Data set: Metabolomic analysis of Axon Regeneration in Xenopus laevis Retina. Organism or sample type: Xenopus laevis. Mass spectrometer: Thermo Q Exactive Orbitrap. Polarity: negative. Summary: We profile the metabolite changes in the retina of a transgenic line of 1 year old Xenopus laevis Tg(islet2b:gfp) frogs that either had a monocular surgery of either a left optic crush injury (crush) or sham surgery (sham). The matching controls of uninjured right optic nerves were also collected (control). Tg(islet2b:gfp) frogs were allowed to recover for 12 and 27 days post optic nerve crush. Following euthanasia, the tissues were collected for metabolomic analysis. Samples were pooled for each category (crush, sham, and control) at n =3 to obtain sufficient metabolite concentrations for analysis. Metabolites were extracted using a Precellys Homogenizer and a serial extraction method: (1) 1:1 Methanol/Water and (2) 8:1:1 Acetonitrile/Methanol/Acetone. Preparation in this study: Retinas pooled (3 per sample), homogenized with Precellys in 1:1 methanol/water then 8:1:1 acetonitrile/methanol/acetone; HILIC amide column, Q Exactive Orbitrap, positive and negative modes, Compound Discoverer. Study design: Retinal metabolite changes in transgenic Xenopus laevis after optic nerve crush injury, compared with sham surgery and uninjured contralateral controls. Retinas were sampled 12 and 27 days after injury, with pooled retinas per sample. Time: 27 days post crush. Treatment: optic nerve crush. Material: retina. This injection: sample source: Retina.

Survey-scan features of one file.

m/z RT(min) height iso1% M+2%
256.9194 11.75 4.9e3 - -
102.9556 11.75 4.0e3 - -
130.9563 11.75 3.6e3 - -
169.8732 11.75 2.7e3 - -
172.8295 11.75 2.7e3 - -
154.8977 11.75 2.4e3 - -
168.8355 11.75 2.3e3 - -
157.8713 11.75 1.8e3 - -
158.9902 11.77 4.0e3 - -
158.8459 11.81 3.2e4 - -
160.8426 11.81 2.8e4 - -
190.9279 11.81 1.6e4 - -
170.8701 11.81 1.5e4 - -
189.8575 11.81 1.5e4 - -
172.8672 11.81 1.2e4 - -
119.0339 11.81 6.8e3 - -
170.9435 11.81 5.5e3 - -
82.9528 11.82 3.5e4 - -
134.8649 11.82 2.4e4 - -
166.8324 11.82 1.3e4 - -
82.9706 11.88 2.5e4 - -
190.9279 11.91 4.0e4 - -
170.8701 11.91 3.8e4 - -
102.9557 11.91 3.6e4 - -
204.9437 11.91 3.4e4 - -
189.8575 11.91 3.0e4 - -
180.9724 11.91 2.8e4 - -
119.0339 11.91 2.6e4 - -
172.8672 11.91 2.4e4 - -
174.9554 11.91 2.2e4 - -
128.9586 11.91 2.1e4 - -
93.0067 11.91 2.0e4 - -
180.8990 11.91 1.9e4 - -
94.9893 11.91 1.8e4 - -
92.9268 11.91 1.5e4 - -
107.9927 11.91 1.4e4 - -
184.8860 11.91 1.4e4 - -
127.0002 11.91 1.3e4 - -
89.0232 11.91 1.1e4 - -
94.9238 11.91 9.6e3 - -
188.9712 11.91 9.3e3 - -
186.8830 11.91 9.3e3 - -
194.9148 11.91 9.1e3 - -
170.9435 11.91 8.2e3 - -
258.9161 11.91 7.8e3 - -
218.9595 11.91 7.7e3 - -
135.9700 11.91 7.1e3 - -
105.9593 11.91 7.0e3 - -
140.9851 11.91 6.0e3 - -
272.9319 11.91 5.8e3 - -
189.9310 11.91 5.5e3 - -
182.8961 11.91 4.7e3 - -
219.0966 11.91 4.7e3 - -
146.9377 11.91 4.6e3 - -
242.9435 11.91 4.5e3 - -
137.0082 11.91 4.5e3 - -
236.0869 11.91 4.2e3 - -
196.9465 11.91 3.8e3 - -
316.9481 11.91 3.7e3 - -
118.9297 11.91 3.7e3 - -
196.9119 11.91 3.5e3 - -
88.0028 11.91 3.5e3 - -
130.9560 11.91 3.1e3 - -
185.8651 11.91 3.1e3 - -
172.9406 11.91 3.0e3 - -
136.9088 11.91 2.9e3 - -
192.9283 11.91 2.8e3 - -
256.9593 11.91 2.7e3 - -
236.0959 11.91 2.7e3 - -
166.9236 11.91 2.6e3 - -
232.9147 11.91 2.4e3 - -
238.8582 11.91 2.3e3 - -
193.8150 11.93 9.3e3 - -
211.0648 11.93 3.2e3 - -
80.9736 11.95 2.4e4 - -
162.9816 11.95 3.9e3 - -
178.9767 11.95 1.9e3 - -
201.8016 11.96 3.6e4 - -
136.8621 11.96 3.3e4 - -
257.8193 11.96 2.9e4 - -
255.8222 11.96 2.9e4 - -
193.8151 11.96 1.6e4 - -
155.8733 11.96 1.5e4 - -
136.8610 11.96 1.2e4 - -
248.9606 11.96 9.8e3 - -
219.8550 11.96 9.4e3 - -
221.8522 11.96 9.0e3 - -
259.8165 11.96 8.6e3 - -
191.8546 11.96 7.7e3 - -
140.9118 11.96 7.6e3 - -
286.0812 11.96 7.6e3 - -
148.0065 11.96 6.5e3 - -
119.9459 11.96 6.5e3 - -
167.9310 11.96 6.4e3 - -
186.1031 11.96 6.1e3 - -
126.8800 11.96 5.1e3 - -
142.9089 11.96 4.4e3 - -
129.9748 11.96 4.3e3 - -
123.9010 11.96 3.5e3 - -
173.0844 11.96 3.4e3 - -
223.8492 11.96 3.4e3 - -
146.9651 11.96 3.4e3 - -
206.0125 11.96 3.0e3 - -
203.7987 11.96 2.7e3 - -
177.8441 11.96 2.7e3 - -
157.8705 11.96 2.6e3 - -
87.7101 11.96 2.6e3 - -
162.9021 11.96 2.4e3 - -
87.7129 11.96 2.3e3 - -
222.0801 11.96 2.3e3 - -
179.8412 11.96 2.2e3 - -
116.9274 11.96 2.2e3 - -
284.0811 11.96 2.1e3 - -
152.8829 11.96 2.1e3 - -
121.9430 11.96 2.0e3 - -
253.8269 11.96 1.9e3 - -
188.8969 11.98 5.4e3 - -
190.8940 11.98 3.7e3 - -
244.9854 12.05 5.1e3 - -
144.9909 12.05 3.0e3 - -
170.8701 12.10 3.7e4 - -
204.9437 12.10 3.3e4 - -
92.0058 12.10 3.1e4 - -
82.9707 12.10 2.7e4 - -
172.8672 12.10 2.4e4 - -
119.0339 12.10 2.4e4 - -
180.8990 12.10 2.3e4 - -
163.8387 12.10 2.3e4 - -
128.9586 12.10 2.1e4 - -
174.9554 12.10 2.0e4 - -
155.8733 12.10 1.8e4 - -
136.8609 12.10 1.8e4 - -
102.9556 12.10 1.7e4 - -
184.8859 12.10 1.5e4 - -
127.0002 12.10 1.5e4 - -
207.8363 12.10 1.4e4 - -
194.9148 12.10 1.3e4 - -
188.9712 12.10 1.3e4 - -
286.0812 12.10 1.3e4 - -
158.9902 12.10 1.2e4 - -
94.9893 12.10 1.2e4 - -
93.0067 12.10 1.1e4 - -
105.9593 12.10 1.1e4 - -
135.9700 12.10 1.1e4 - -
191.8546 12.10 1.1e4 - -
218.9595 12.10 1.0e4 - -
219.8551 12.10 1.0e4 - -
186.1031 12.10 9.8e3 - -
126.8800 12.10 9.1e3 - -
214.1346 12.10 8.9e3 - -
248.9605 12.10 8.6e3 - -
146.9377 12.10 8.4e3 - -
212.9788 12.10 8.3e3 - -
258.9160 12.10 8.1e3 - -
182.8961 12.10 7.9e3 - -
148.0065 12.10 7.7e3 - -
138.8592 12.10 7.4e3 - -
170.9435 12.10 6.9e3 - -
200.1189 12.10 6.9e3 - -
248.8871 12.10 6.4e3 - -
129.9748 12.10 6.2e3 - -
96.9863 12.10 6.0e3 - -
130.9556 12.10 4.8e3 - -
344.9793 12.10 4.7e3 - -
206.9442 12.10 4.1e3 - -
128.8770 12.10 4.1e3 - -
242.9434 12.10 4.0e3 - -
126.9349 12.10 3.3e3 - -
236.0959 12.10 3.1e3 - -
206.0125 12.10 3.1e3 - -
128.9319 12.10 2.8e3 - -
68.9944 12.10 2.6e3 - -
142.8957 12.10 2.5e3 - -
325.1847 12.10 2.3e3 - -
158.8459 12.17 4.0e4 - -
170.8701 12.17 3.5e4 - -
136.8620 12.17 3.2e4 - -
172.8672 12.17 2.0e4 - -
127.0002 12.17 1.4e4 - -
136.8609 12.17 1.2e4 - -
94.9893 12.17 7.4e3 - -
262.9763 12.17 6.6e3 - -
189.9310 12.17 5.9e3 - -
89.0232 12.17 5.9e3 - -
105.9592 12.17 5.4e3 - -
272.9318 12.17 5.3e3 - -
248.8871 12.17 5.3e3 - -
789.4139 12.17 2.2e3 - -
789.3821 12.21 2.0e3 - -
80.9736 12.23 3.5e4 - -
190.9279 12.28 4.1e4 - -
170.8701 12.28 3.6e4 - -
84.9499 12.28 3.3e4 - -
204.9437 12.28 2.9e4 - -
166.8324 12.28 2.7e4 - -
180.9724 12.28 2.6e4 - -
180.8990 12.28 2.2e4 - -
172.8672 12.28 2.2e4 - -
201.8016 12.28 2.2e4 - -
161.8417 12.28 2.1e4 - -
127.0002 12.28 2.1e4 - -
136.8610 12.28 1.9e4 - -
128.9586 12.28 1.9e4 - -
163.8387 12.28 1.8e4 - -
174.9554 12.28 1.6e4 - -
255.8222 12.28 1.5e4 - -
248.9605 12.28 1.4e4 - -
193.8150 12.28 1.4e4 - -
155.8733 12.28 1.3e4 - -
257.8192 12.28 1.2e4 - -
135.9700 12.28 1.1e4 - -
186.8830 12.28 1.1e4 - -
194.9148 12.28 1.0e4 - -
381.1604 12.28 9.4e3 - -
188.9712 12.28 9.4e3 - -
214.1346 12.28 9.4e3 - -
129.9748 12.28 9.0e3 - -
258.9160 12.28 8.8e3 - -
146.9377 12.28 8.8e3 - -
200.1189 12.28 8.7e3 - -
186.1031 12.28 8.4e3 - -
126.8800 12.28 8.3e3 - -
191.8546 12.28 7.6e3 - -
148.0065 12.28 7.3e3 - -
194.9882 12.28 6.7e3 - -
185.8651 12.28 6.5e3 - -
157.8716 12.28 6.5e3 - -
113.9878 12.28 6.2e3 - -
173.0843 12.28 5.8e3 - -
123.9010 12.28 5.7e3 - -
162.8367 12.28 5.5e3 - -
316.9482 12.28 5.2e3 - -
119.9459 12.28 5.2e3 - -
330.9639 12.28 5.1e3 - -
159.8779 12.28 5.0e3 - -
259.8164 12.28 4.7e3 - -
105.9593 12.28 4.7e3 - -
174.8642 12.28 3.9e3 - -
238.9317 12.28 3.8e3 - -
150.9407 12.28 3.7e3 - -
162.9021 12.28 3.6e3 - -
284.0810 12.28 3.1e3 - -
182.9880 12.28 3.0e3 - -
287.0845 12.28 1.9e3 - -
80.9736 12.30 3.9e4 - -
82.9706 12.30 1.5e4 - -
107.9926 12.37 3.3e3 - -
92.0058 12.40 2.8e4 - -
82.9707 12.40 2.4e4 - -
190.9279 12.40 2.3e4 - -
180.9724 12.40 2.2e4 - -
170.8701 12.40 2.0e4 - -
189.8575 12.40 1.7e4 - -
119.0339 12.40 1.6e4 - -
128.9586 12.40 1.5e4 - -
93.0067 12.40 1.1e4 - -
194.9148 12.40 7.1e3 - -
135.9700 12.40 6.4e3 - -
188.9712 12.40 4.6e3 - -
219.0966 12.40 4.6e3 - -
170.9436 12.40 3.4e3 - -
130.9557 12.40 3.1e3 - -
88.0028 12.40 1.8e3 - -
258.0467 12.42 3.5e4 - -
136.8621 12.42 2.7e4 - -
189.8575 12.42 2.7e4 - -
158.8459 12.42 2.7e4 - -
204.9437 12.42 1.9e4 - -
127.0002 12.42 1.6e4 - -
166.8324 12.42 1.3e4 - -
172.8672 12.42 1.3e4 - -
155.8733 12.42 1.2e4 - -
136.8610 12.42 1.2e4 - -
180.8990 12.42 1.2e4 - -
257.8194 12.42 1.2e4 - -
255.8222 12.42 1.1e4 - -
186.1031 12.42 9.4e3 - -
200.1189 12.42 8.3e3 - -
174.9554 12.42 7.4e3 - -
219.8551 12.42 7.2e3 - -
138.8592 12.42 5.6e3 - -
166.9148 12.42 5.3e3 - -
188.8970 12.42 5.2e3 - -
173.0844 12.42 3.9e3 - -
196.8109 12.42 3.2e3 - -
142.9089 12.42 2.7e3 - -
232.1090 12.42 2.7e3 - -
222.0802 12.42 2.5e3 - -
105.0182 12.49 3.6e4 - -
190.9278 12.49 9.0e3 - -
218.0932 12.52 3.6e4 14 -
134.8639 12.52 3.4e4 - -
92.0058 12.52 2.9e4 - -
119.0339 12.52 2.0e4 - -
180.9724 12.52 1.8e4 - -
128.9586 12.52 1.7e4 - -
93.0067 12.52 1.3e4 - -
180.8990 12.52 9.9e3 - -
94.9893 12.52 9.6e3 - -
107.9927 12.52 8.8e3 - -
257.0530 12.52 8.3e3 - -
221.8522 12.52 7.8e3 - -
92.9268 12.52 5.6e3 - -
262.9763 12.52 5.5e3 - -
94.9239 12.52 3.4e3 - -
193.8150 12.54 6.7e3 - -
188.8969 12.54 3.7e3 - -
166.9148 12.54 3.5e3 - -
173.0843 12.54 2.8e3 - -
250.1117 12.54 2.5e3 - -
189.8576 12.57 4.2e4 - -
158.8459 12.57 4.1e4 - -
235.0836 12.57 4.1e4 - -
190.9279 12.57 3.1e4 - -
136.8621 12.57 3.0e4 - -
258.0467 12.57 2.8e4 - -
170.8701 12.57 2.8e4 - -
204.9437 12.57 2.5e4 - -
105.0182 12.57 2.2e4 - -
127.0002 12.57 2.1e4 - -
166.8324 12.57 2.0e4 - -
172.8672 12.57 1.8e4 - -
248.9606 12.57 1.4e4 - -
136.8610 12.57 1.3e4 - -
255.8222 12.57 1.2e4 - -
257.8193 12.57 1.1e4 - -
174.9554 12.57 1.1e4 - -
219.8551 12.57 9.9e3 - -
194.9882 12.57 7.2e3 - -
135.9700 12.57 7.0e3 - -
148.0065 12.57 5.9e3 - -
129.9748 12.57 5.6e3 - -
316.9482 12.57 5.6e3 - -
258.9160 12.57 4.8e3 - -
198.8080 12.57 4.5e3 - -
223.8492 12.57 4.1e3 - -
421.2271 12.57 2.4e3 - -
264.9347 12.57 2.2e3 - -
87.7076 12.57 2.2e3 - -
82.9528 12.64 4.2e4 - -
196.8108 12.64 2.9e3 - -
789.3391 12.64 1.9e3 - -
107.9927 12.70 8.7e3 - -
82.9707 12.75 4.1e4 - -
205.8393 12.75 2.4e4 - -
102.9556 12.75 2.2e4 - -
207.8364 12.75 2.1e4 - -
128.9586 12.75 2.1e4 - -
94.9893 12.75 1.5e4 - -
94.9239 12.75 1.2e4 - -
158.9902 12.75 9.9e3 - -
194.9147 12.75 9.0e3 - -
89.0232 12.75 8.6e3 - -
286.0812 12.75 7.8e3 - -
186.1031 12.75 6.8e3 - -
188.9712 12.75 6.7e3 - -
105.9593 12.75 5.8e3 - -
88.0028 12.75 5.4e3 - -
137.0082 12.75 4.9e3 - -
140.9118 12.75 4.1e3 - -
113.9878 12.75 3.6e3 - -
162.9021 12.75 2.4e3 - -
87.7157 12.75 2.1e3 - -
189.8576 12.77 3.8e4 - -
136.8621 12.77 3.4e4 - -
219.8551 12.77 3.1e4 - -
221.8522 12.77 2.8e4 - -
257.8193 12.77 2.8e4 - -
193.8151 12.77 2.6e4 - -
180.9724 12.77 2.4e4 - -
166.8324 12.77 2.4e4 - -
119.0339 12.77 2.3e4 - -
255.8222 12.77 2.2e4 - -
204.9437 12.77 1.9e4 - -
127.0003 12.77 1.6e4 - -
180.8990 12.77 1.5e4 - -
92.9268 12.77 1.3e4 - -
223.8492 12.77 1.3e4 - -
184.8859 12.77 1.2e4 - -
136.8610 12.77 1.1e4 - -
155.8733 12.77 1.1e4 - -
381.1605 12.77 9.3e3 - -
209.8334 12.77 8.4e3 - -
194.9882 12.77 6.7e3 - -
129.9748 12.77 6.1e3 - -
262.9763 12.77 5.0e3 - -
206.9441 12.77 3.7e3 - -
182.0219 12.77 3.5e3 - -
157.8715 12.77 3.3e3 - -
173.0843 12.77 3.1e3 - -
87.7124 12.84 1.8e3 - -
160.8428 12.85 3.9e4 - -
173.0906 12.85 3.7e4 - -
189.8574 12.85 3.7e4 - -
136.8621 12.85 3.4e4 - -
186.1031 12.85 9.4e3 - -
164.8991 12.85 2.7e3 - -
68.9944 12.85 2.6e3 - -
87.7080 12.85 1.8e3 - -
82.9706 12.91 3.4e4 - -
